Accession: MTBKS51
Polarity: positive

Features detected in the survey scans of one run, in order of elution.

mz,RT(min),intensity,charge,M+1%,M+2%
303.044,5.11,4.3e1,-,-,-
541.180,5.11,4.3e1,-,-,-
559.188,5.12,5.4e1,1,38,-
111.981,5.12,3.9e1,-,-,-
207.134,5.12,3.7e1,-,-,-
612.107,5.13,3.8e1,-,-,-
186.957,5.17,6.8e1,-,-,-
237.107,5.18,3.8e1,-,-,-
518.016,5.20,1.4e2,-,-,-
204.083,5.21,8.2e1,-,-,-
847.236,5.21,7.5e1,1,49,-
420.053,5.21,7.1e1,-,-,-
520.022,5.21,7.1e1,-,-,-
518.022,5.22,1.4e2,-,-,-
124.110,5.22,1.2e2,-,-,-
408.099,5.22,9.7e1,-,-,-
238.089,5.22,9.1e1,-,-,-
406.120,5.22,3.9e1,-,-,-
502.046,5.22,3.5e1,-,-,-
223.097,5.23,5.9e1,-,-,-
440.058,5.23,3.4e1,-,-,-
188.107,5.24,1.1e2,1,19,-
400.140,5.24,8.4e1,-,-,-
186.954,5.29,7.2e1,1,11,-
747.319,5.30,5.5e1,-,-,-
839.326,5.34,5.5e1,-,-,-
102.013,5.34,5.1e1,-,-,-
592.167,5.42,1.0e2,1,55,-
1202.376,5.42,8.3e1,1,68,-
624.210,5.44,6.4e1,-,-,-
615.160,5.46,3.1e1,-,-,-
154.987,5.47,4.2e1,-,-,-
111.983,5.47,3.5e1,-,-,-
610.198,5.50,4.5e1,-,-,-
111.978,5.52,3.3e1,-,-,-
158.000,5.55,1.2e2,-,-,-
169.976,5.59,3.0e1,-,-,-
111.982,5.61,3.7e1,-,-,-
102.013,5.68,5.0e1,-,-,-
207.155,5.69,3.7e1,-,-,-
202.122,5.70,1.4e2,1,18,-
141.958,5.71,7.5e1,-,-,-
665.271,5.71,5.4e1,1,32,-
207.061,5.73,5.7e1,1,18,-
207.152,5.73,3.4e1,-,-,-
809.309,5.74,9.5e1,-,-,-
112.014,5.74,3.7e1,-,-,-
309.222,5.76,5.2e1,-,-,-
331.201,5.77,3.1e1,-,-,-
149.952,5.79,3.1e1,-,-,-
309.216,5.80,4.5e1,-,-,-
154.984,5.83,3.8e1,-,-,-
154.989,5.84,4.7e1,-,-,-
502.078,5.89,4.2e1,-,-,-
516.067,5.89,4.8e1,-,-,-
536.036,5.89,3.0e1,-,-,-
202.123,5.90,1.5e2,-,-,-
138.126,5.90,1.3e2,1,13,-
875.270,5.90,1.2e2,1,40,-
252.104,5.90,1.1e2,-,-,-
218.099,5.90,1.0e2,-,-,-
399.159,5.90,9.6e1,-,-,-
434.068,5.90,7.1e1,-,-,-
420.139,5.90,3.9e1,-,-,-
536.026,5.90,3.2e1,-,-,-
422.119,5.91,1.1e2,-,-,-
531.034,5.92,4.9e1,-,-,-
502.069,5.92,4.8e1,-,-,-
449.067,5.92,3.1e1,-,-,-
575.170,5.93,3.7e1,-,-,-
619.262,5.94,3.3e1,1,55,-
548.025,5.94,3.2e1,-,-,-
474.147,5.94,3.2e1,-,-,-
414.155,5.94,1.0e2,-,-,-
534.040,5.95,6.7e1,-,-,-
535.036,5.95,3.0e1,-,-,-
434.071,5.97,7.2e1,-,-,-
252.107,5.98,9.7e1,-,-,-
467.061,6.00,3.4e1,-,-,-
325.100,6.02,3.6e1,-,-,-
635.257,6.03,4.7e1,-,-,-
369.108,6.03,3.6e1,-,-,-
112.962,6.08,3.0e1,-,-,-
111.982,6.09,3.9e1,-,-,-
102.014,6.11,4.7e1,-,-,-
169.977,6.17,3.3e1,-,-,-
154.988,6.22,5.0e1,-,-,-
102.011,6.22,4.7e1,-,-,-
149.952,6.25,3.6e1,-,-,-
575.167,6.27,8.0e1,-,-,-
576.184,6.30,3.2e1,-,-,-
543.197,6.33,1.0e2,1,33,-
191.141,6.33,4.2e1,1,18,-
143.038,6.33,3.5e1,-,-,-
111.982,6.33,3.2e1,-,-,-
525.190,6.34,7.6e1,1,39,-
596.113,6.34,3.4e1,-,-,-
102.011,6.35,5.2e1,-,-,-
596.103,6.39,3.5e1,-,-,-
154.988,6.43,4.7e1,-,-,-
